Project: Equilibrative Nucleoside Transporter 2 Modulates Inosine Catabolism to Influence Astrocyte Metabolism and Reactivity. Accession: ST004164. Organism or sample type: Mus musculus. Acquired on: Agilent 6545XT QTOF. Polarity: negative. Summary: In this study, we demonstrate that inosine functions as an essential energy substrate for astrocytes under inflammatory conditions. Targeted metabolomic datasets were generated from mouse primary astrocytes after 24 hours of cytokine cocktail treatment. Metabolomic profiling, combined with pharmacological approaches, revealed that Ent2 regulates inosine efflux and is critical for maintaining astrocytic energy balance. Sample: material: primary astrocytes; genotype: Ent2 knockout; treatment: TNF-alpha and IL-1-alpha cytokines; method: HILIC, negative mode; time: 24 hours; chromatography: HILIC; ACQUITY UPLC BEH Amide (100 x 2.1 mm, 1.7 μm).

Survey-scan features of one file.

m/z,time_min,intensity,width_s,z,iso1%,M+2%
259.0,6.08,6.4e2,3,-,-,-
436.1,6.08,1.3e3,3,-,-,-
176.9,6.09,5.5e2,12,-,-,-
59.0,6.10,4.8e2,13,-,-,-
154.9,6.13,1.2e3,5,-,-,-
173.0,6.13,1.2e3,7,-,-,-
141.0,6.13,5.9e2,7,-,-,-
165.0,6.13,5.1e2,14,-,-,-
194.9,6.14,8.2e2,12,-,-,-
116.9,6.14,5.0e2,11,-,-,-
112.0,6.15,4.8e2,3,-,-,-
174.9,6.17,7.4e2,2,-,-,-
452.1,6.17,4.6e2,2,-,-,-
435.1,6.17,4.6e2,2,-,-,-
483.0,6.18,1.2e4,3,1,7,-
520.9,6.18,6.2e2,3,-,-,-
504.9,6.18,5.4e2,3,-,-,-
403.0,6.18,5.3e2,3,-,-,-
403.6,6.22,1.2e3,3,-,-,-
128.0,6.22,5.8e2,5,-,-,-
667.1,6.23,7.1e2,4,-,-,-
669.1,6.23,4.3e2,2,-,-,-
611.1,6.23,5.6e4,4,1,14,5
305.1,6.23,3.3e3,4,-,-,-
272.1,6.23,1.6e3,4,-,-,-
649.1,6.23,1.2e3,6,1,30,-
633.1,6.23,1.1e3,5,-,-,-
305.6,6.23,8.2e2,5,-,-,-
304.1,6.23,8.0e2,4,-,-,-
306.1,6.24,1.3e3,5,-,-,-
83.0,6.29,9.3e2,34,-,-,-
85.0,6.35,2.3e3,18,-,-,-
579.2,6.35,4.9e2,3,-,-,-
482.0,6.38,2.0e3,5,-,-,-
145.1,6.38,8.4e2,9,-,-,-
535.1,6.38,7.2e2,3,-,-,-
192.0,6.38,4.2e2,7,-,-,-
79.0,6.48,5.4e3,3,-,-,-
522.0,6.49,2.9e3,4,1,13,-
435.1,6.50,5.2e2,16,-,-,-
295.0,6.51,8.8e2,9,-,-,-
121.0,6.53,2.2e3,263,-,-,-
79.0,6.60,3.6e3,11,-,-,-
216.1,6.63,4.5e2,5,-,-,-
85.0,6.68,1.0e3,8,-,-,-
77.0,6.73,1.1e3,310,-,-,-
79.0,6.82,2.7e3,3,-,-,-
79.0,6.86,3.2e3,2,-,-,-
85.0,6.92,8.6e2,6,-,-,-
255.2,6.93,4.3e2,120,-,-,-
79.0,6.95,2.6e3,2,-,-,-
197.0,6.96,1.0e3,32,-,-,-
165.0,6.98,8.4e2,93,-,-,-
85.0,7.08,7.9e2,8,-,-,-
116.9,7.12,7.5e2,72,-,-,-
66.0,7.12,4.0e2,55,-,-,-
199.0,7.15,4.0e2,4,-,-,-
79.0,7.16,1.9e3,3,-,-,-
85.0,7.22,7.7e2,3,-,-,-
197.0,7.27,1.2e3,29,-,-,-
85.0,7.27,7.1e2,5,-,-,-
79.0,7.29,1.9e3,6,-,-,-
234.0,7.38,6.0e2,52,-,-,-
85.0,7.39,6.6e2,7,-,-,-
79.0,7.42,1.7e3,7,-,-,-
176.9,7.42,8.5e2,79,-,-,-
79.0,7.45,1.6e3,3,-,-,-
155.9,7.47,4.6e2,57,-,-,-
85.0,7.48,6.8e2,5,-,-,-
417.1,7.48,4.0e2,20,-,-,-
79.0,7.51,1.6e3,2,-,-,-
435.1,7.53,5.1e2,15,-,-,-
85.0,7.55,6.1e2,2,-,-,-
194.9,7.57,1.4e3,78,-,-,-
85.0,7.57,5.8e2,4,-,-,-
232.9,7.58,9.2e2,41,-,-,-
1239.9,7.63,4.0e2,3,-,-,-
234.0,7.77,6.7e2,12,-,-,-
85.0,7.77,5.8e2,5,-,-,-
197.0,7.78,1.4e3,18,-,-,-
79.0,7.79,1.3e3,3,-,-,-
79.0,7.82,1.3e3,2,-,-,-
194.9,7.83,1.5e3,231,-,-,-
79.0,7.87,1.4e3,4,-,-,-
80.9,7.90,4.0e2,22,-,-,-
79.0,7.93,1.5e3,13,-,-,-
85.0,7.96,7.1e2,11,-,-,-
197.0,8.03,1.3e3,17,-,-,-
265.1,8.10,4.8e2,51,-,-,-
79.0,8.17,1.0e3,3,-,-,-
197.0,8.21,1.3e3,3,-,-,-
255.2,8.21,4.1e2,80,-,-,-
79.0,8.22,1.1e3,2,-,-,-
197.0,8.25,1.2e3,4,-,-,-
234.0,8.27,7.3e2,28,-,-,-
295.0,8.30,4.4e2,134,-,-,-
197.0,8.31,1.1e3,4,-,-,-
79.0,8.31,1.1e3,5,-,-,-
234.0,8.32,5.7e2,6,-,-,-
79.0,8.34,1.2e3,4,-,-,-
